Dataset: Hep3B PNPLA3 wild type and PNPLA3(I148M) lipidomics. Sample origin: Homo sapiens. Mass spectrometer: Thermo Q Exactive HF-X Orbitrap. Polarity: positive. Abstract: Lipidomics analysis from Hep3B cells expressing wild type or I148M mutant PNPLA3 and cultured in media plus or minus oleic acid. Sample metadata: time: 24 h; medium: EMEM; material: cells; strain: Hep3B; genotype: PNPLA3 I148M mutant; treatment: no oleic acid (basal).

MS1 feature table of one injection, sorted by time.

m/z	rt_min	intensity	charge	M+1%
352.2455	7.53	5.8e5	1	19
810.5274	7.61	1.4e6	1	51
606.4491	7.61	7.8e5	1	38
564.4022	7.61	7.6e5	1	34
311.2578	7.61	6.9e5	1	19
744.5172	7.61	4.9e5	1	41
673.5280	7.62	1.3e6	1	44
650.4754	7.65	1.3e6	1	35
814.5590	7.67	8.1e5	1	53
580.4338	7.72	8.2e5	1	39
538.3868	7.75	2.2e6	1	32
860.5436	7.76	7.1e5	1	58
886.5591	7.88	1.3e6	1	48
836.5436	7.92	1.6e6	1	47
337.2735	7.92	6.1e5	1	25
862.5591	7.95	5.2e5	1	62
661.5278	8.17	8.2e5	1	42
824.5426	8.25	7.5e5	1	44
822.5646	8.26	6.8e5	1	57
780.5539	8.26	5.2e5	1	45
798.5642	8.28	2.6e6	1	48
385.2736	8.28	1.3e6	-	-
722.5333	8.28	8.3e5	1	42
862.5594	8.28	6.1e5	1	57
886.5592	8.31	2.3e6	1	57
387.2895	8.31	7.2e5	1	29
824.5798	8.32	9.4e5	-	-
852.5538	8.37	1.8e6	1	54
676.4913	8.39	1.7e6	1	38
800.5761	8.39	6.6e5	1	41
772.5489	8.39	5.3e5	1	59
719.5703	8.40	8.5e5	1	42
874.5433	8.40	5.3e5	1	47
776.5761	8.42	6.9e5	1	50
664.4911	8.46	9.7e5	1	38
687.5435	8.46	8.0e5	1	44
522.3920	8.52	6.9e5	1	31
774.5043	8.52	6.7e5	1	47
850.2509	8.55	1.5e6	1	79
877.2619	8.55	6.3e5	1	79
271.1515	8.57	7.2e5	-	-
996.6464	8.57	5.2e5	1	48
717.5539	8.63	2.3e6	1	43
429.3726	8.63	1.4e6	-	-
679.5748	8.63	1.3e6	1	49
430.3793	8.63	1.1e6	1	38
469.3651	8.63	1.0e6	1	42
448.3907	8.63	6.3e5	1	36
710.4755	8.64	1.5e6	1	42
888.5748	8.72	6.0e5	1	70
702.6482	8.72	6.0e5	-	-
828.5535	8.73	2.3e6	1	54
659.5999	8.73	7.3e5	-	-
313.2734	8.76	3.7e6	1	21
817.4982	8.76	1.4e6	1	48
795.5164	8.78	2.3e6	1	49
566.4540	8.78	1.8e6	1	38
639.5821	8.78	1.3e6	-	-
498.4512	8.78	9.7e5	1	32
520.4335	8.78	7.7e5	1	34
668.4646	8.78	6.2e5	1	34
1022.6620	8.81	1.1e6	1	65
758.4724	8.81	5.5e5	-	-
657.5925	8.84	5.6e6	1	46
874.5434	8.84	2.9e6	1	56
597.4873	8.84	2.8e6	1	40
857.5168	8.84	1.0e6	1	59
640.5853	8.84	7.0e5	1	33
879.4991	8.84	5.4e5	1	56
855.5723	8.85	1.4e6	1	42
674.6193	8.85	8.8e5	-	-
804.5228	8.85	6.6e5	-	-
802.5306	8.85	5.3e5	-	-
854.5691	8.90	2.3e6	-	-
859.4820	8.90	7.7e5	-	-
722.5327	8.91	1.9e6	-	-
637.6239	8.91	1.2e6	1	48
573.4876	8.91	5.0e5	1	45
843.5140	8.93	4.7e6	1	53
900.5589	8.94	2.9e6	1	50
623.5029	8.94	2.0e6	1	51
803.5210	8.94	1.6e6	-	-
865.4961	8.94	8.5e5	1	55
712.5272	8.94	8.2e5	1	54
866.5895	8.94	5.3e5	1	45
697.5251	8.96	5.5e6	1	41
702.5064	8.96	5.1e6	1	43
750.5635	8.96	1.7e6	1	43
883.5334	8.96	8.3e5	1	68
713.4969	8.96	6.2e5	1	62
724.4894	8.96	5.4e5	1	37
878.5691	8.97	2.5e6	1	58
782.4967	9.00	2.0e6	1	44
352.2455	9.05	6.4e5	-	-
746.6619	9.07	1.6e6	-	-
772.5484	9.07	9.7e5	-	-
764.5450	9.08	1.1e6	1	53
657.5923	9.09	4.0e6	1	52
679.5763	9.09	9.5e5	1	56
639.5822	9.11	1.1e6	-	-
311.2578	9.11	9.9e5	1	20
747.5170	9.11	5.7e5	1	31
830.5540	9.13	6.9e5	-	-
611.5033	9.13	5.6e5	1	56
888.5599	9.14	8.5e5	1	54
808.5129	9.14	5.7e5	1	54
674.6195	9.14	5.7e5	-	-
800.5193	9.16	1.9e6	1	53
640.5851	9.16	5.1e5	-	-
690.5059	9.17	1.9e6	1	46
637.6243	9.17	1.0e6	1	50
531.4075	9.19	2.1e6	1	33
553.3896	9.19	1.3e6	1	38
740.5209	9.19	7.5e5	1	35
575.4454	9.19	6.4e5	-	-
864.5748	9.20	1.3e6	1	62
673.3700	9.20	6.1e5	-	-
683.7030	9.20	5.7e5	-	-
716.4633	9.22	9.8e5	1	59
365.3050	9.22	6.7e5	-	-
707.0221	9.22	6.2e5	-	-
696.1579	9.22	6.1e5	-	-
214.4926	9.22	5.3e5	-	-
678.4376	9.23	9.5e5	1	40
739.5140	9.23	9.4e5	-	-
814.5589	9.23	7.4e5	1	51
768.4755	9.23	7.0e5	-	-
800.5789	9.25	1.1e6	1	71
599.5034	9.25	5.5e5	-	-
750.5631	9.26	2.2e6	1	44
822.5655	9.26	6.4e5	-	-
758.4718	9.26	5.1e5	-	-
683.6084	9.28	2.1e6	-	-
785.5119	9.28	4.7e5	-	-
824.5799	9.31	1.2e6	1	53
659.5126	9.31	1.1e6	1	34
827.5372	9.32	1.2e6	-	-
569.3846	9.32	7.9e5	1	30
564.4289	9.32	7.9e5	-	-
1010.6622	9.34	8.7e5	1	60
663.6397	9.34	4.7e5	-	-
840.5726	9.35	9.6e5	1	68
387.2889	9.35	4.8e5	-	-
826.5343	9.37	1.9e6	-	-
634.4795	9.37	6.4e5	-	-
883.5327	9.43	3.7e6	1	48
812.5228	9.43	1.3e6	1	68
795.5507	9.43	9.8e5	1	44
337.2733	9.43	9.7e5	-	-
784.4871	9.43	7.7e5	1	60
773.5312	9.43	5.8e5	-	-
743.4806	9.43	5.8e5	1	47
905.5149	9.45	1.9e6	1	54
790.5562	9.45	1.5e6	1	47
724.4914	9.45	9.8e5	1	52
621.4871	9.45	6.9e5	1	52
214.4946	9.45	6.2e5	-	-
880.5844	9.46	2.0e6	1	55
874.5565	9.46	1.4e6	1	50
749.5548	9.46	7.4e5	-	-
816.5743	9.46	6.1e5	-	-
717.6120	9.46	5.3e5	-	-
742.4778	9.47	1.2e6	-	-
776.5193	9.49	6.1e6	1	46
662.4753	9.49	1.6e6	1	45
650.5225	9.49	1.4e6	1	30
698.5563	9.49	5.1e5	-	-
862.4779	9.49	4.9e5	-	-
926.5744	9.52	4.4e6	1	57
909.5470	9.52	1.5e6	1	52
704.4492	9.52	1.1e6	1	46
699.0881	9.52	7.8e5	-	-
710.0190	9.52	7.7e5	-	-
931.5288	9.52	6.2e5	1	71
754.4573	9.52	5.9e5	-	-
649.5183	9.54	3.0e6	-	-
750.5063	9.58	3.9e6	1	62
830.4961	9.58	1.2e6	1	57
704.4650	9.58	8.5e5	-	-
608.4643	9.59	2.1e6	1	33
853.5737	9.59	5.3e5	-	-
353.3049	9.59	4.8e5	-	-
677.5585	9.61	2.7e6	1	43
748.5504	9.61	1.5e6	-	-
801.5960	9.61	7.2e5	-	-
888.5586	9.61	5.3e5	-	-
566.4178	9.63	4.4e6	1	34
684.6115	9.63	1.2e6	-	-
752.5754	9.64	7.6e5	1	47
730.5972	9.65	1.4e6	-	-
768.4933	9.65	1.1e6	-	-
679.5695	9.65	4.9e5	-	-
814.5598	9.65	4.7e5	-	-
688.4910	9.67	3.9e6	1	43
743.5405	9.68	1.5e6	-	-
774.5700	9.68	1.3e6	1	47
780.4695	9.68	8.1e5	-	-
736.5471	9.68	5.8e5	1	63
820.5085	9.68	5.6e5	-	-
924.2692	9.70	1.2e6	1	75
730.4765	9.70	8.6e5	-	-
927.2672	9.70	6.1e5	-	-
769.4969	9.70	5.7e5	-	-
724.7996	9.72	7.2e5	-	-
736.3451	9.72	7.1e5	-	-
856.5096	9.72	5.1e5	-	-
774.2173	9.72	4.9e5	-	-
742.5376	9.73	3.2e6	-	-
833.5756	9.74	6.6e5	-	-
881.5146	9.76	5.1e6	1	51
751.5677	9.76	2.1e6	-	-
798.5629	9.76	2.1e6	1	49
1040.6724	9.76	2.0e6	1	66
1735.0828	9.76	1.5e6	1	92
897.4819	9.76	9.9e5	1	36
816.5738	9.76	8.5e5	-	-
1589.0624	9.76	6.6e5	1	98
1227.7570	9.78	6.3e6	1	67
1244.7829	9.78	2.9e6	1	63
788.5217	9.78	2.7e6	1	57
1249.7385	9.78	2.5e6	1	77
766.5947	9.78	1.4e6	1	45
721.5862	9.78	1.3e6	1	41
1597.0318	9.78	9.2e5	1	108
708.5535	9.78	9.0e5	1	45
523.4726	9.78	8.6e5	-	-
1468.0362	9.78	6.3e5	-	-
713.5464	9.78	6.2e5	-	-
784.5672	9.78	5.6e5	-	-
580.4702	9.78	5.1e5	-	-
716.5210	9.79	3.5e6	1	43
227.0702	9.79	9.2e5	-	-
760.4858	9.79	9.2e5	-	-
325.2734	9.79	6.6e5	-	-
361.2734	9.79	4.8e5	-	-
597.4878	9.81	2.3e6	1	41
1761.1045	9.81	9.1e5	1	97
1619.0326	9.81	5.1e5	-	-
690.5054	9.81	4.8e5	-	-
711.5404	9.82	5.5e6	-	-
750.5638	9.82	4.3e6	-	-
340.2925	9.82	6.5e5	-	-
363.2889	9.82	4.8e5	-	-
1623.0484	9.83	6.7e5	1	126
689.6148	9.83	6.3e5	-	-
823.5471	9.83	4.9e5	-	-
704.5782	9.83	4.7e5	-	-
840.5737	9.85	2.5e6	1	46
387.2890	9.85	7.8e5	-	-
712.5433	9.87	2.2e6	-	-
246.1011	9.87	6.3e5	-	-
850.5971	9.87	4.9e5	-	-
1770.0911	9.87	4.7e5	1	103
907.5303	9.88	4.5e6	1	55
1787.1172	9.88	1.3e6	1	96
826.5942	9.88	1.1e6	1	61
923.4975	9.88	8.7e5	1	65
838.5567	9.88	7.4e5	1	43
929.5114	9.88	6.9e5	1	69
282.2789	9.88	5.3e5	-	-
764.5205	9.92	2.1e6	-	-
852.5584	9.94	2.0e6	1	51
651.5342	9.94	7.1e5	-	-
576.5065	9.96	1.3e6	-	-
806.4953	9.96	1.2e6	-	-
928.5918	9.96	1.1e6	1	67
756.6343	9.96	7.4e5	1	37
757.4897	9.96	5.3e5	-	-
549.4873	9.97	5.2e6	1	43
814.5365	9.97	1.2e6	1	59
756.4750	9.97	9.8e5	1	55
721.5015	9.97	8.6e5	-	-
800.5894	9.97	7.7e5	-	-
794.5072	9.97	7.4e5	-	-
743.4812	9.97	5.1e5	-	-
756.6161	9.97	5.1e5	-	-
652.5387	9.97	4.9e5	-	-
719.5701	10.00	2.7e6	1	45
720.4956	10.00	7.1e5	-	-
573.4878	10.00	5.0e5	-	-
722.5326	10.01	1.5e6	1	51
764.5482	10.01	6.5e5	-	-
878.5739	10.03	2.1e6	-	-
790.5896	10.03	7.1e5	-	-
861.5471	10.03	6.2e5	-	-
742.4771	10.03	4.9e5	-	-
770.5605	10.03	4.9e5	-	-
702.5343	10.04	1.2e6	-	-
832.5106	10.04	8.3e5	-	-
704.5786	10.04	6.5e5	-	-
601.5181	10.06	1.6e6	1	51
938.5104	10.06	6.0e5	-	-
840.5484	10.06	6.0e5	-	-
750.5073	10.07	5.3e6	1	40
879.5784	10.07	1.3e6	-	-
747.5176	10.07	5.1e5	-	-
870.5224	10.09	1.4e6	1	44
722.5699	10.09	1.4e6	-	-
410.2551	10.09	6.9e5	-	-
1484.0681	10.09	6.1e5	-	-
833.5170	10.09	5.8e5	-	-
715.5736	10.10	4.2e6	1	37
1472.0656	10.10	1.1e6	1	69
1181.8172	10.10	9.5e5	-	-
786.5607	10.10	9.1e5	-	-
1192.3061	10.10	9.0e5	2	148
864.5085	10.10	7.8e5	-	-
798.5296	10.10	7.5e5	-	-
822.5243	10.10	7.2e5	-	-
752.5768	10.10	5.0e5	-	-
818.5087	10.12	5.0e6	1	52
824.5915	10.12	3.2e6	1	56
575.5033	10.12	3.1e6	-	-
791.5424	10.12	1.6e6	2	96
1582.0825	10.12	1.4e6	1	135
1536.0991	10.12	1.4e6	1	76
799.5287	10.12	1.3e6	2	75
1540.0529	10.12	9.4e5	-	-
760.5746	10.12	7.4e5	-	-
785.5640	10.12	6.2e5	-	-
1591.0706	10.12	5.3e5	-	-
786.9711	10.13	3.1e6	-	-
787.9844	10.13	1.7e6	-	-
780.1523	10.13	1.6e6	1	49
1510.0833	10.13	1.3e6	1	75
800.5287	10.13	6.7e5	-	-
835.5877	10.13	4.9e5	-	-
264.2682	10.13	4.7e5	-	-
774.2147	10.15	3.1e6	-	-
1498.0860	10.15	1.6e6	1	74
803.0370	10.15	1.3e6	-	-
780.1621	10.15	1.2e6	1	64
780.9680	10.15	1.2e6	-	-
789.0004	10.15	4.9e5	-	-
538.5185	10.15	4.8e5	-	-
882.5995	10.16	3.5e6	1	63
520.5083	10.16	2.8e6	1	35
214.4937	10.16	1.7e6	-	-
775.2048	10.16	1.5e6	-	-
820.5127	10.16	1.2e6	-	-
805.0514	10.16	1.1e6	-	-
781.6651	10.16	1.0e6	-	-
1804.2216	10.16	9.4e5	1	117
780.3719	10.16	8.5e5	3	161
1541.0552	10.16	7.7e5	-	-
804.6039	10.16	6.1e5	-	-
1041.7024	10.18	5.1e6	1	53
1046.6576	10.18	3.3e6	1	61
1006.6693	10.18	1.9e6	1	63
748.5111	10.18	6.2e5	-	-
201.6387	10.18	5.8e5	-	-
1586.1146	10.19	3.4e6	1	80
836.5444	10.19	2.0e6	1	57
788.5269	10.19	5.6e5	-	-
776.5212	10.22	6.7e6	1	52
914.5744	10.22	1.9e6	-	-
844.5259	10.22	1.3e6	-	-
409.7537	10.22	1.1e6	-	-
799.9156	10.22	1.0e6	-	-
815.5438	10.22	8.9e5	2	75
813.3050	10.22	8.0e5	-	-
613.5193	10.22	6.7e5	-	-
775.2125	10.24	8.7e5	-	-
1612.1281	10.24	8.2e5	-	-
689.5260	10.24	6.6e5	-	-
1525.1060	10.24	5.8e5	-	-
201.6433	10.24	5.7e5	-	-
852.5572	10.24	5.1e5	-	-
850.6055	10.25	9.6e5	-	-
524.5040	10.25	7.3e5	-	-
1566.0598	10.25	5.5e5	-	-
1518.0523	10.27	4.3e6	1	91
786.5303	10.27	3.0e6	1	53
742.5226	10.27	9.3e5	-	-
1457.0411	10.27	8.1e5	-	-
1468.0402	10.27	6.7e5	-	-
1568.0760	10.27	5.5e5	-	-
732.6768	10.27	4.8e5	-	-
840.5753	10.28	6.4e6	1	48
847.6024	10.28	4.7e6	1	34
570.5467	10.28	4.2e6	1	55
1476.0044	10.28	3.3e6	1	78
385.2733	10.28	3.1e6	1	27
1544.0699	10.28	2.8e6	1	98
341.3049	10.28	2.7e6	1	31
823.5489	10.28	1.5e6	1	65
1494.0545	10.28	1.2e6	1	88
845.5302	10.28	1.2e6	1	62
890.5764	10.28	8.1e5	-	-
683.6558	10.28	5.9e5	-	-
760.4861	10.30	2.9e6	1	58
866.5900	10.30	2.2e6	1	56
1514.0470	10.30	5.8e5	-	-
1502.0210	10.31	2.9e6	1	76
664.5262	10.31	2.2e6	-	-
666.6022	10.31	7.3e5	-	-
759.5618	10.33	3.5e6	-	-
748.5482	10.33	1.2e6	-	-
676.4905	10.33	1.1e6	1	48
1547.0810	10.33	9.7e5	1	67
